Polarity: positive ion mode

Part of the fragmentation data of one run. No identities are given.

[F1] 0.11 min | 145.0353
56.965	3.59
62.929	1.59
71.049	4.74
81.034	2.18
83.013	2.11
84.960	100.00
85.029	3.88
85.963	2.09
97.008	7.22
98.097	1.18
99.044	16.53
100.112	1.38
102.970	27.91
116.972	2.55
118.967	2.39
120.981	15.55
121.966	11.95
122.019	89.89
127.039	4.76
135.008	1.50
138.991	1.44
145.036	1.14

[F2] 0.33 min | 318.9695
80.948	95.02
82.945	2.66
87.977	1.66
95.060	1.57
105.004	1.19
118.086	3.45
135.003	3.68
137.046	2.51
138.907	25.17
154.098	2.48
154.969	7.55
190.097	1.48
191.040	3.21
194.022	1.87
198.087	1.36
200.975	1.94
203.015	7.53
203.053	100.00
204.056	3.19
212.972	6.05
238.952	1.74
280.961	2.99

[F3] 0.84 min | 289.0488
56.965	4.49
84.960	4.25
132.081	1.63
174.023	3.80
188.038	1.07
192.033	10.68
206.049	3.02
210.044	1.18
215.049	6.53
217.065	17.09
222.044	2.16
227.200	1.19
231.044	1.06
233.060	2.91
235.075	9.61
243.044	6.33
261.054	100.00
262.059	4.21
279.065	37.55
280.069	2.06
284.070	1.58
289.049	2.69

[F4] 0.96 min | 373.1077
56.965	4.55
148.814	1.03
174.023	2.32
192.033	12.52
206.049	1.90
210.043	1.16
215.049	7.01
217.065	19.98
222.044	1.25
233.060	1.47
233.960	4.27
235.076	9.12
236.078	1.29
243.044	4.84
261.054	100.00
262.059	7.97
279.065	34.30
356.201	1.12
363.019	2.60
373.108	1.44

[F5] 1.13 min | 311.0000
56.965	6.23
79.991	3.70
178.018	18.46
180.033	17.98
196.028	27.73
198.044	5.53
204.139	4.25
206.013	19.52
224.023	100.00
242.034	25.68
269.974	4.91
287.984	97.31
288.928	8.39
305.995	41.77

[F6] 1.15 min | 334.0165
62.943	3.13
130.086	4.64
178.017	15.66
180.033	16.05
188.071	4.03
192.910	3.90
196.028	16.49
198.044	14.07
202.229	3.28
206.012	20.29
208.028	5.63
208.063	3.58
224.023	81.30
232.008	4.46
242.034	15.69
287.985	100.00
288.989	4.17
305.994	39.97
311.001	7.33

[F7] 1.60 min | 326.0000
123.153	4.69
205.017	19.18
223.028	100.00
224.033	4.60
241.039	51.12
242.043	5.16
247.120	43.97
274.907	6.82
298.936	6.49
302.984	50.20
320.995	22.11
321.998	5.70

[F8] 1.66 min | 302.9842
169.000	6.66
171.790	8.12
173.020	8.59
205.018	10.55
208.875	7.46
223.028	100.00
226.895	9.23
241.039	34.28
302.985	33.89

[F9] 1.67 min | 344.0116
112.007	5.73
116.892	5.65
164.079	6.19
205.018	7.32
220.989	6.56
223.028	100.00
232.930	8.75
239.003	7.10
241.039	55.57
289.824	6.93
302.984	91.94
320.994	73.19

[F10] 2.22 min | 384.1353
54.080	1.04
73.031	1.21
86.049	1.22
140.068	1.45
191.049	13.87
192.057	36.33
193.060	1.47
212.105	11.36
224.805	1.35
262.730	1.25
281.072	7.86
297.066	100.00
298.069	10.85
310.098	8.30
324.113	2.29
325.123	2.56
340.143	1.60
384.134	9.81

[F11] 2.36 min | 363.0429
84.960	7.16
180.044	6.83
186.053	10.85
187.056	1.33
198.055	5.75
208.039	27.34
226.050	16.19
231.995	1.12
271.087	3.07
278.012	3.15
289.097	2.78
317.036	7.93
335.048	36.89
336.052	1.24
344.057	4.51
353.059	100.00
354.062	8.73
363.044	62.94

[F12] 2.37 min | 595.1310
317.047	100.00
318.049	11.51
353.056	3.03
371.069	4.39
429.139	2.55
485.302	12.81
486.307	3.30

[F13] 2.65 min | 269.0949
56.965	7.51
62.969	7.03
84.960	16.75
104.882	7.26
121.850	6.90
123.042	10.61
126.052	8.11
181.084	14.92
195.033	10.22
201.051	7.60
213.043	28.96
223.028	18.70
224.038	100.00
229.045	34.62
241.037	79.49
247.055	17.02
248.834	7.28
251.023	14.05
259.049	60.16

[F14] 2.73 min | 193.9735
58.066	34.25
107.049	4.27
135.044	100.00
170.973	2.76

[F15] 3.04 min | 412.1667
191.049	20.86
192.057	39.58
193.060	1.18
240.137	7.15
309.102	8.70
325.098	100.00
326.100	9.48
338.129	18.71
339.132	1.22
352.145	3.19
353.152	4.03
368.177	3.58
377.815	1.01
412.164	10.09

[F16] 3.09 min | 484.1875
102.091	4.55
133.991	3.05
134.999	15.58
191.049	53.42
192.056	11.09
216.123	2.90
231.056	3.79
238.088	2.17
259.051	9.04
261.066	4.75
277.061	24.66
312.155	8.94
381.125	10.92
397.120	100.00
398.121	10.48
484.189	5.22

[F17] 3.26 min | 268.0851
57.944	2.32
69.034	2.78
90.899	2.63
120.011	2.53
193.087	3.89
227.059	39.60
245.069	100.00
246.073	4.00
263.080	50.49

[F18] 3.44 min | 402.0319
213.007	3.67
299.058	13.96
315.054	1.72
317.069	11.90
333.064	2.94
361.005	19.09
362.009	2.37
379.016	100.00
380.019	9.34
397.027	6.92
402.031	1.70

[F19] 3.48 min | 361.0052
169.891	17.92
184.813	18.95
196.153	15.86
213.007	26.83
265.084	100.00
299.057	67.43
317.070	26.61
361.004	67.04

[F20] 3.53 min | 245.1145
51.973	1.42
56.965	12.01
83.119	1.95
84.960	20.59
102.970	4.45
123.080	1.88
134.069	2.10
170.061	3.51
199.064	10.42
204.098	3.85
217.075	19.19
235.085	7.20
245.115	100.00

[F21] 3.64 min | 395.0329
94.867	1.14
140.068	5.78
198.038	1.20
230.782	1.27
294.270	1.17
349.030	6.00
352.018	4.82
355.045	2.06
367.039	61.52
368.042	5.84
370.026	10.89
385.049	100.00
386.051	8.44

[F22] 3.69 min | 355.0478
95.869	4.02
121.065	53.32
134.060	5.15
135.003	7.33
139.039	4.54
149.060	100.00
150.063	4.88
153.054	4.39
181.049	16.58
243.283	4.81
308.900	22.88
315.795	4.33
331.914	5.62
345.732	4.84
352.985	4.47
355.046	17.83

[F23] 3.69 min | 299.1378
56.965	4.27
87.044	2.13
89.060	2.37
95.049	2.30
119.049	9.94
120.838	2.00
193.017	4.73
204.934	9.18
211.028	100.00
212.031	17.47
225.103	1.98
229.038	55.57
230.042	10.99
234.044	19.10
271.143	4.06
276.956	2.06
299.139	48.24

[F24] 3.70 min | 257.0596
56.965	5.97
84.960	1.70
119.049	3.70
140.068	17.82
175.006	1.65
176.939	1.65
193.017	7.62
204.934	1.53
211.028	100.00
212.031	5.20
229.038	51.07
230.041	1.64
232.927	3.38
234.044	5.12
235.008	1.84
250.939	1.98
252.054	1.67

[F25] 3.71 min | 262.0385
56.965	8.31
84.960	3.11
90.977	19.57
119.049	11.54
175.008	1.96
175.028	1.93
193.017	8.13
211.028	100.00
212.031	4.07
215.021	2.42
217.045	4.03
222.051	2.28
229.038	50.54
234.044	2.57
237.908	2.37
240.061	29.66

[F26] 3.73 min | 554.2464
74.978	5.06
90.873	5.60
100.036	5.96
100.975	6.51
159.179	5.88
501.489	7.72
518.223	6.93
536.235	10.58
539.500	7.24
554.246	100.00

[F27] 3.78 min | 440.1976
88.040	1.35
140.068	1.61
177.055	2.54
191.049	11.17
192.056	37.11
268.167	6.32
337.134	9.67
353.130	100.00
354.133	10.27
366.162	23.10
367.166	2.62
381.184	3.05
428.221	1.30
440.197	13.59

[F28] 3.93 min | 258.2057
84.960	5.25
88.994	6.25
133.101	8.48
140.068	100.00
141.072	7.55
247.838	6.05

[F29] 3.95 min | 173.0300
72.081	1.75
86.096	2.32
95.086	3.31
97.008	1.74
99.003	10.13
107.950	1.99
109.101	2.16
122.019	62.06
125.961	2.55
130.039	3.54
130.966	3.39
132.004	15.98
148.977	9.14
149.940	3.35
150.014	100.00
155.106	1.69

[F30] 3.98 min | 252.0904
56.965	10.37
59.050	3.57
80.948	2.55
81.070	2.46
81.108	2.06
84.959	2.20
87.044	2.45
111.085	2.27
167.083	2.35
203.095	24.26
210.949	4.31
221.106	4.92
229.075	43.41
246.924	2.99
247.085	100.00
248.087	3.15

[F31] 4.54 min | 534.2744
194.935	3.06
258.035	2.63
411.221	11.10
429.230	24.12
447.242	64.79
448.247	10.60
465.253	100.00
466.257	13.05
483.263	3.67
508.276	3.02
511.254	11.65
513.457	3.75

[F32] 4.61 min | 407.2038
90.977	2.71
132.077	12.17
132.176	2.23
194.192	2.22
222.887	1.87
304.227	2.02
339.294	2.36
383.874	2.12
407.204	100.00

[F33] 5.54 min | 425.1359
55.038	4.93
86.096	11.41
90.977	100.00
220.935	60.16
288.920	37.21
343.195	39.01
425.137	72.61

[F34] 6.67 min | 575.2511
56.965	3.09
84.960	5.93
91.993	3.31
117.024	2.83
124.121	2.87
141.836	3.03
364.294	3.23
367.194	51.37
368.198	13.59
381.211	64.21
382.212	4.71
393.210	12.41
409.206	100.00
410.205	6.84
442.473	3.70

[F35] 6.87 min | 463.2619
57.071	1.63
62.982	1.79
86.096	1.42
95.086	1.66
104.992	100.00
116.992	11.24
124.002	1.28
135.003	5.19
140.069	1.69
172.953	2.05
184.073	13.87
301.213	1.92
315.228	2.13
343.223	6.97

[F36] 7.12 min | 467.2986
57.071	4.19
84.045	6.68
89.060	4.33
100.948	3.48
184.075	5.23
194.936	4.28
220.936	3.94
241.171	3.78
262.924	8.11
294.315	13.70
295.319	4.85
312.326	6.27
467.299	100.00

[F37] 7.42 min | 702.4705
83.086	2.26
85.101	1.60
85.970	1.61
86.097	22.53
89.060	4.23
90.976	3.60
125.000	2.28
133.086	2.84
146.982	23.75
158.964	4.11
184.073	100.00
226.952	12.03
297.114	2.14
312.979	2.06
341.793	2.02
342.722	2.02
443.052	1.91
477.965	2.05
485.526	1.84
519.403	19.38
643.394	8.12
692.038	2.08

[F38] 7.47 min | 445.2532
90.977	30.44
325.212	1.07
343.196	1.12
377.266	100.00
378.269	12.30

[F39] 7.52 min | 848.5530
71.073	4.93
71.086	4.16
71.106	2.48
86.096	76.81
109.101	2.96
125.000	4.27
125.141	2.95
146.982	28.64
155.180	3.18
162.956	36.62
184.073	100.00
222.000	3.12
705.826	3.32

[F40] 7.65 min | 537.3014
62.982	1.25
90.977	6.43
104.107	2.66
104.992	100.00
116.992	8.76
129.988	2.04
135.003	11.74
184.073	3.69
315.939	1.63
329.243	3.72
371.253	9.70
388.933	1.90
469.314	13.55
470.322	1.93
490.995	2.01

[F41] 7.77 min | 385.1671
116.984	16.50
131.000	21.23
140.984	42.87
143.000	26.15
155.000	32.45
157.016	17.44
167.000	30.30
169.016	34.33
170.995	21.68
174.990	41.60
177.021	15.47
181.016	19.71
183.031	16.77
184.073	31.18
186.990	24.37
189.006	100.00
191.037	14.79
209.011	25.10
211.026	28.69
215.020	19.47
223.026	16.22
264.267	20.00

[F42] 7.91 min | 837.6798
57.070	3.79
60.081	2.25
67.055	2.17
69.070	2.03
71.073	3.69
71.086	2.03
81.070	3.42
86.096	56.69
87.100	6.41
95.085	3.41
109.101	2.11
125.000	6.56
146.982	58.01
147.985	2.72
184.073	100.00
185.077	8.55
186.078	2.65
652.603	1.95
653.616	9.63
654.619	9.74
777.605	5.22
778.608	5.47

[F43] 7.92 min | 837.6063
57.070	1.87
60.081	3.16
67.055	2.58
71.073	3.23
71.086	1.91
81.070	3.80
85.101	1.93
86.096	49.98
87.100	5.82
95.086	2.88
109.101	1.87
125.000	5.74
146.982	52.88
147.985	2.07
148.986	2.52
184.073	100.00
185.077	9.00
186.077	2.72
653.618	7.48
654.621	7.19
777.602	3.09
778.603	3.99

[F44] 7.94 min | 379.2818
90.976	8.19
107.967	3.66
176.985	4.04
184.073	4.32
184.888	4.35
185.011	3.57
189.005	9.30
191.000	4.91
203.021	2.43
225.042	3.42
229.881	2.37
264.268	9.01
334.159	8.37
337.168	4.54
338.169	11.33
339.163	10.63
379.282	100.00

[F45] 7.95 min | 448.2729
90.977	86.67
95.928	5.21
158.965	5.29
375.215	9.39
379.282	100.00
380.286	55.32

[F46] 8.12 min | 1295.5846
70.897	2.13
86.096	5.55
146.982	11.71
199.197	2.46
300.343	2.75
328.093	2.52
519.783	2.66
659.287	100.00
660.290	13.20

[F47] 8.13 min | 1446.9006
86.096	27.42
146.982	43.12
184.073	100.00
333.318	2.55
403.977	2.60
423.981	2.68
560.888	3.81
668.052	3.02
739.648	3.09
810.611	3.33
900.272	3.66
1048.612	3.08

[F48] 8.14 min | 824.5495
57.070	2.03
60.081	1.47
71.073	3.76
81.070	2.05
83.086	1.09
86.096	32.76
95.085	2.19
104.107	1.06
125.000	3.97
146.982	26.64
162.955	11.89
184.073	100.00
185.077	5.62
491.104	1.28
573.482	1.46

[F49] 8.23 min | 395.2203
116.972	31.25
116.984	18.76
131.000	18.91
145.016	23.89
158.995	24.49
173.011	43.92
174.990	65.72
177.006	43.21
181.052	17.25
184.073	26.12
185.011	21.29
187.026	20.21
189.006	72.12
191.021	19.02
195.068	14.67
199.026	18.20
203.021	25.56
209.084	14.89
313.166	36.13
331.177	100.00
349.188	54.79
367.198	18.65

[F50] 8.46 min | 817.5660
60.081	3.05
71.086	3.23
83.086	1.25
86.096	21.53
87.100	2.85
104.107	1.07
125.000	6.02
146.982	14.75
184.073	100.00
185.077	17.11
186.078	7.91
599.501	1.24

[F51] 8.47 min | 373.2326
90.977	22.91
91.925	3.51
184.073	5.99
285.306	3.03
301.211	63.09
302.212	4.62
373.232	100.00

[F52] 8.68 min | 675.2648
184.074	5.26
226.992	2.43
327.972	3.10
407.142	100.00
408.146	9.69
449.154	2.81
531.762	3.09
559.493	3.09
675.264	95.12

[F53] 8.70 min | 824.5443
57.070	1.07
60.081	2.01
71.073	1.18
81.070	1.08
86.096	24.46
125.000	6.02
146.982	21.01
162.956	4.52
184.073	100.00
185.077	4.73
573.483	1.07
756.548	2.03

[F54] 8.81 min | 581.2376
88.113	3.02
104.107	4.17
109.880	2.83
135.003	2.98
184.073	6.84
214.212	3.21
225.103	3.26
226.073	12.33
229.097	5.40
234.247	2.87
241.097	68.90
242.099	4.72
253.097	48.95
254.099	4.06
255.114	13.13
283.107	100.00
284.110	10.85
295.108	21.34
297.122	17.49
299.138	19.13
423.145	3.73
507.138	3.08

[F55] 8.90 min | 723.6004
59.047	2.79
59.049	22.02
147.014	3.33
176.062	2.97
184.074	4.23
450.804	3.00
723.601	100.00

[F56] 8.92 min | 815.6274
60.081	2.28
86.096	10.99
87.100	1.20
104.107	1.01
125.000	4.53
146.982	1.75
184.073	100.00
185.077	12.70
186.078	3.52

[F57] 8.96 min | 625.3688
56.054	3.32
62.982	19.36
90.977	4.64
95.063	3.61
104.992	31.52
116.992	24.61
158.964	5.64
176.879	5.19
197.163	4.66
221.003	22.02
225.238	4.18
240.854	4.12
248.008	4.58
338.694	3.96
368.140	4.84
449.338	30.13
625.370	100.00

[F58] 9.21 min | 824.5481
57.070	1.13
71.085	1.03
81.104	1.02
86.096	29.13
104.107	1.24
117.091	1.13
119.079	1.14
125.000	4.59
143.098	1.08
146.981	16.00
162.956	13.94
184.073	100.00
185.077	2.71
402.096	1.18
691.752	1.48

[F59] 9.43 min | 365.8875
62.982	21.72
66.951	2.59
67.987	2.77
79.903	2.59
90.977	16.31
129.988	100.00
184.889	6.65
244.915	3.99
316.116	3.22
